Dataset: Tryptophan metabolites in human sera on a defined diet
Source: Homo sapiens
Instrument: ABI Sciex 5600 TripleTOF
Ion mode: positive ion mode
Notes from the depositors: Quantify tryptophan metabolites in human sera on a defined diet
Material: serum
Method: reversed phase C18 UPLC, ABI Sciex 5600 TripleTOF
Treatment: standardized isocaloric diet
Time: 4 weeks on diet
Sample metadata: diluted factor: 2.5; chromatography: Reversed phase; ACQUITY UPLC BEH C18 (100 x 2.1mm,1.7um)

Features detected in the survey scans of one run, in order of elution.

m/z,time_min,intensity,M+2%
157.100,8.59,1.9e2,-
244.179,8.59,1.7e2,-
186.241,8.59,1.5e2,-
103.964,8.59,1.4e2,-
133.113,8.59,1.3e2,-
349.222,8.59,8.7e1,-
273.199,8.63,5.0e2,-
180.005,8.63,3.8e2,-
353.359,8.63,8.5e1,-
225.283,8.63,7.6e1,-
139.088,8.63,7.0e1,-
127.089,8.63,4.6e1,-
268.319,8.66,7.2e2,-
153.106,8.66,6.3e2,-
266.159,8.66,6.1e2,-
215.082,8.66,5.7e2,-
305.104,8.66,5.5e2,-
143.120,8.66,5.3e2,-
193.142,8.66,5.2e2,-
107.094,8.66,4.3e2,-
271.144,8.66,2.2e2,-
83.091,8.66,2.2e2,-
81.076,8.66,1.9e2,-
197.067,8.66,1.5e2,-
325.197,8.66,1.5e2,-
83.056,8.66,9.9e1,-
82.020,8.66,9.5e1,-
375.279,8.70,1.9e2,-
172.010,8.70,7.9e1,-
186.167,8.70,7.4e1,-
201.188,8.74,3.4e2,-
139.124,8.78,5.5e2,-
135.093,8.78,2.2e2,-
126.972,8.78,1.8e2,-
263.155,8.78,8.8e1,-
268.133,8.78,8.6e1,-
207.159,8.78,7.9e1,-
97.109,8.82,7.9e2,-
298.105,8.82,4.7e2,-
143.118,8.82,2.7e2,-
293.170,8.82,2.4e2,-
235.195,8.82,2.1e2,-
213.171,8.82,1.7e2,-
267.159,8.82,1.5e2,-
181.107,8.82,1.5e2,-
368.287,8.82,1.4e2,-
155.097,8.82,1.3e2,-
464.246,8.86,5.9e2,-
182.171,8.86,1.1e2,-
252.223,8.89,5.9e2,-
195.137,8.89,7.9e1,-
209.138,8.93,3.7e2,-
169.139,8.93,1.8e2,-
256.189,8.93,1.0e2,-
225.985,8.93,8.0e1,-
172.151,8.97,5.9e2,-
419.313,8.97,3.4e2,-
199.118,8.97,2.0e2,-
140.002,8.97,7.0e1,-
122.092,8.97,5.2e1,-
279.152,9.01,3.8e2,-
126.976,9.01,2.9e2,-
397.327,9.01,1.1e2,-
101.949,9.01,8.9e1,-
102.099,9.01,7.6e1,-
197.933,9.01,6.9e1,-
195.155,9.01,6.9e1,-
172.116,9.01,6.3e1,-
154.142,9.01,3.8e1,-
115.974,9.05,5.6e2,-
166.147,9.05,3.9e2,-
95.093,9.05,3.4e2,-
85.071,9.05,3.4e2,-
139.124,9.05,3.1e2,-
123.127,9.05,2.3e2,-
81.076,9.05,1.9e2,-
105.078,9.05,1.6e2,-
383.342,9.05,1.5e2,-
197.109,9.05,1.5e2,-
225.280,9.05,1.5e2,-
138.070,9.05,1.4e2,-
265.134,9.05,1.4e2,-
100.083,9.05,1.3e2,-
99.088,9.05,1.3e2,-
261.156,9.05,1.2e2,-
135.956,9.05,1.2e2,-
99.957,9.05,1.2e2,-
209.104,9.05,1.2e2,-
151.090,9.05,1.2e2,-
127.088,9.05,1.1e2,-
100.939,9.05,9.9e1,-
159.060,9.05,9.3e1,-
161.115,9.05,8.3e1,-
154.104,9.05,8.1e1,-
292.261,9.05,7.0e1,-
111.126,9.05,5.2e1,-
137.144,9.09,2.2e2,-
245.248,9.09,2.1e2,-
181.140,9.09,1.7e2,-
297.202,9.09,1.7e2,-
299.116,9.09,1.5e2,-
145.062,9.09,1.4e2,-
74.065,9.09,5.8e1,-
79.004,9.09,5.7e1,-
237.176,9.12,4.4e2,-
277.173,9.12,4.4e2,-
99.977,9.12,2.6e2,-
123.091,9.12,2.4e2,-
273.201,9.12,2.4e2,-
213.170,9.12,2.3e2,-
370.397,9.12,2.0e2,-
203.164,9.12,1.9e2,-
182.980,9.12,1.8e2,-
371.358,9.12,1.8e2,-
226.205,9.12,1.7e2,-
251.154,9.12,1.5e2,-
104.018,9.12,1.4e2,-
70.996,9.12,1.4e2,-
137.075,9.12,1.4e2,-
169.102,9.12,1.3e2,-
399.211,9.12,1.3e2,-
254.172,9.12,1.2e2,-
395.377,9.12,1.2e2,-
171.014,9.12,1.1e2,-
91.512,9.12,9.8e1,-
111.054,9.12,8.2e1,-
112.086,9.12,7.8e1,-
315.268,9.16,3.1e2,-
463.343,9.20,6.8e2,-
219.198,9.20,3.9e2,-
190.953,9.20,3.8e2,-
100.965,9.20,3.6e2,-
237.135,9.20,2.9e2,-
236.964,9.20,2.9e2,-
197.138,9.20,2.5e2,-
195.121,9.20,2.4e2,-
371.144,9.20,2.3e2,-
383.335,9.20,2.0e2,-
235.122,9.20,1.9e2,-
351.343,9.20,1.7e2,-
157.100,9.20,1.6e2,-
253.207,9.20,1.6e2,-
336.167,9.20,1.6e2,-
132.078,9.20,1.5e2,-
327.115,9.20,1.5e2,-
241.135,9.20,1.4e2,-
274.119,9.20,1.4e2,-
123.110,9.20,1.4e2,-
303.918,9.20,1.4e2,-
129.065,9.20,1.3e2,-
270.311,9.20,1.3e2,-
160.979,9.20,1.2e2,-
182.100,9.20,1.2e2,-
161.027,9.20,1.2e2,-
115.064,9.20,1.1e2,-
268.134,9.20,1.0e2,-
181.951,9.20,9.7e1,-
223.930,9.20,7.8e1,-
124.050,9.20,7.8e1,-
84.952,9.20,7.5e1,-
116.081,9.20,5.9e1,-
359.246,9.24,3.8e2,-
281.168,9.24,3.3e2,-
241.171,9.24,3.3e2,-
339.305,9.24,2.3e2,-
300.179,9.24,1.7e2,-
325.200,9.24,1.6e2,-
145.968,9.24,1.3e2,-
87.949,9.24,1.1e2,-
259.181,9.24,1.1e2,-
153.070,9.24,1.0e2,-
239.265,9.24,8.5e1,-
107.960,9.24,7.4e1,-
82.019,9.24,6.8e1,-
195.141,9.24,6.8e1,-
233.141,9.28,4.6e2,-
297.251,9.28,2.6e2,-
243.911,9.28,2.2e2,-
198.171,9.28,1.8e2,-
267.151,9.28,1.7e2,-
131.979,9.28,1.6e2,-
144.080,9.28,1.5e2,-
128.081,9.28,1.3e2,-
209.104,9.28,1.0e2,-
294.237,9.32,4.4e2,-
240.184,9.32,3.6e2,-
379.302,9.32,1.8e2,-
294.274,9.32,1.4e2,-
392.331,9.32,1.2e2,-
159.131,9.32,1.1e2,-
133.941,9.32,9.6e1,-
207.154,9.32,8.6e1,-
256.192,9.32,7.7e1,-
215.116,9.32,6.1e1,-
101.068,9.32,6.0e1,-
273.199,9.35,5.2e2,-
296.185,9.35,2.4e2,-
123.061,9.35,1.7e2,-
102.962,9.35,1.4e2,-
109.074,9.35,1.2e2,-
351.219,9.35,1.1e2,-
210.135,9.35,1.1e2,-
292.261,9.35,8.0e1,-
319.235,9.39,6.1e2,-
315.213,9.39,4.9e2,-
333.107,9.39,2.2e2,-
183.121,9.39,2.1e2,-
330.301,9.39,2.1e2,-
412.336,9.39,1.4e2,-
143.048,9.39,7.2e1,-
271.237,9.47,7.8e2,-
209.139,9.47,3.5e2,-
97.972,9.47,3.4e2,-
283.148,9.47,8.8e1,-
111.974,9.47,5.9e1,-
215.146,9.51,2.3e2,-
310.271,9.51,2.0e2,-
183.099,9.51,1.9e2,-
310.238,9.51,1.9e2,-
165.107,9.51,1.4e2,-
140.107,9.51,1.4e2,-
252.129,9.51,1.4e2,-
303.919,9.51,9.5e1,-
207.125,9.51,9.4e1,-
247.919,9.51,8.6e1,-
138.000,9.51,8.5e1,-
245.104,9.51,6.8e1,-
214.203,9.55,5.9e2,-
270.237,9.55,5.0e2,-
195.157,9.55,2.4e2,-
94.072,9.55,1.1e2,-
113.044,9.55,9.2e1,-
243.913,9.55,7.2e1,-
280.222,9.55,6.9e1,-
56.015,9.55,5.4e1,-
232.161,9.58,4.9e2,-
203.075,9.58,3.1e2,-
69.998,9.58,2.6e2,-
252.224,9.58,2.2e2,-
138.992,9.58,2.0e2,-
181.103,9.58,1.6e2,-
154.981,9.58,1.4e2,-
199.189,9.58,1.2e2,-
67.032,9.58,1.2e2,-
135.958,9.58,9.4e1,-
341.233,9.62,2.7e2,-
250.205,9.62,8.4e1,-
133.114,9.66,1.1e2,-
116.984,9.66,9.4e1,-
225.173,9.70,5.9e2,-
111.090,9.70,2.7e2,-
351.273,9.70,1.6e2,-
139.089,9.70,1.5e2,-
237.174,9.70,1.0e2,-
258.916,9.70,9.0e1,-
197.102,9.74,7.2e2,-
315.171,9.74,5.4e2,-
352.353,9.74,4.0e2,-
279.124,9.74,3.3e2,-
302.175,9.74,2.9e2,-
213.136,9.74,2.8e2,-
199.117,9.74,2.7e2,-
353.235,9.74,2.3e2,-
307.189,9.74,2.3e2,-
351.346,9.74,2.2e2,-
277.173,9.74,2.1e2,-
305.193,9.74,2.1e2,-
371.363,9.74,2.1e2,-
223.156,9.74,2.0e2,-
268.134,9.74,1.7e2,-
158.169,9.74,1.2e2,-
180.124,9.74,1.2e2,-
209.960,9.74,1.2e2,-
349.227,9.74,1.2e2,-
366.184,9.74,9.9e1,-
131.962,9.74,9.3e1,-
234.211,9.74,8.2e1,-
342.136,9.74,8.1e1,-
104.078,9.74,7.5e1,-
414.319,9.74,7.5e1,-
255.260,9.74,7.0e1,-
186.168,9.74,6.9e1,-
308.257,9.78,6.9e2,-
357.263,9.78,4.9e2,-
213.133,9.78,2.4e2,-
364.253,9.78,1.8e2,-
195.122,9.78,1.8e2,-
217.180,9.78,1.6e2,-
125.975,9.78,1.1e2,-
330.303,9.78,1.1e2,-
242.201,9.78,1.1e2,-
225.282,9.78,1.0e2,-
85.001,9.78,8.2e1,-
285.199,9.81,4.2e2,-
264.186,9.81,2.8e2,-
145.969,9.81,1.6e2,-
171.097,9.81,1.4e2,-
156.083,9.81,1.2e2,-
197.142,9.81,1.2e2,-
145.066,9.81,1.1e2,-
143.120,9.81,1.0e2,-
153.070,9.81,9.1e1,-
191.126,9.85,4.0e2,-
389.298,9.85,2.8e2,-
84.003,9.85,1.7e2,-
61.011,9.85,1.1e2,-
70.996,9.85,1.1e2,-
155.096,9.85,1.1e2,-
68.998,9.85,5.5e1,-
132.114,9.85,5.5e1,-
124.976,9.89,7.8e2,-
98.969,9.89,7.3e2,-
139.124,9.89,4.5e2,-
343.193,9.89,4.1e2,-
128.963,9.89,4.0e2,-
186.975,9.89,3.7e2,-
279.190,9.89,3.7e2,-
300.179,9.89,3.5e2,-
207.159,9.89,3.1e2,-
179.124,9.89,2.8e2,-
367.341,9.89,2.7e2,-
84.966,9.89,2.6e2,-
393.343,9.89,2.3e2,-
167.087,9.89,2.2e2,-
121.111,9.89,2.1e2,-
97.961,9.89,2.0e2,-
91.061,9.89,2.0e2,-
90.514,9.89,2.0e2,-
327.116,9.89,1.9e2,-
230.171,9.89,1.9e2,-
369.235,9.89,1.8e2,-
109.074,9.89,1.8e2,-
204.157,9.89,1.8e2,-
123.065,9.89,1.6e2,-
102.022,9.89,1.5e2,-
141.104,9.89,1.3e2,-
138.071,9.89,1.1e2,-
167.934,9.89,1.0e2,-
140.000,9.89,9.2e1,-
219.126,9.89,8.3e1,-
197.174,9.93,6.8e2,-
281.170,9.93,4.3e2,-
179.161,9.93,4.0e2,-
161.148,9.93,3.5e2,-
269.202,9.93,1.4e2,-
103.964,9.97,1.1e2,-
153.106,10.01,4.2e2,-
135.092,10.01,3.3e2,-
373.231,10.01,3.1e2,-
157.137,10.01,3.1e2,-
155.122,10.01,2.9e2,-
226.204,10.01,2.5e2,-
107.094,10.01,2.4e2,-
267.187,10.01,2.4e2,-
399.247,10.01,1.2e2,-
93.077,10.01,8.5e1,-
153.143,10.04,5.8e2,-
135.129,10.04,4.6e2,-
306.239,10.04,3.8e2,-
223.193,10.04,3.5e2,-
172.150,10.04,3.5e2,-
348.256,10.04,3.1e2,-
263.155,10.04,2.7e2,-
433.329,10.04,2.6e2,-
250.206,10.04,2.2e2,-
249.137,10.04,2.2e2,-
251.154,10.04,1.8e2,-
234.008,10.04,1.7e2,-
209.102,10.04,1.6e2,-
268.132,10.04,1.4e2,-
218.129,10.04,1.4e2,-
187.118,10.04,1.0e2,-
175.994,10.04,9.6e1,-
381.321,10.04,8.9e1,-
144.997,10.04,5.5e1,-
80.055,10.08,4.9e2,-
126.972,10.08,3.5e2,-
275.193,10.08,2.0e2,-
310.199,10.08,1.3e2,-
125.997,10.08,8.6e1,-
102.099,10.08,8.1e1,-
329.232,10.12,7.1e2,-
126.975,10.12,6.8e2,-
122.107,10.12,6.3e2,-
353.321,10.12,5.4e2,-
118.096,10.12,4.8e2,-
353.243,10.12,4.1e2,-
477.362,10.12,4.1e2,-
413.315,10.12,4.0e2,-
366.269,10.12,3.9e2,-
299.174,10.12,3.5e2,-
124.098,10.12,3.5e2,-
205.108,10.12,3.4e2,-
173.096,10.12,3.1e2,-
97.974,10.12,2.9e2,-
156.981,10.12,2.9e2,-
208.966,10.12,2.7e2,-
269.166,10.12,2.5e2,-
117.969,10.12,2.5e2,-
381.235,10.12,2.5e2,-
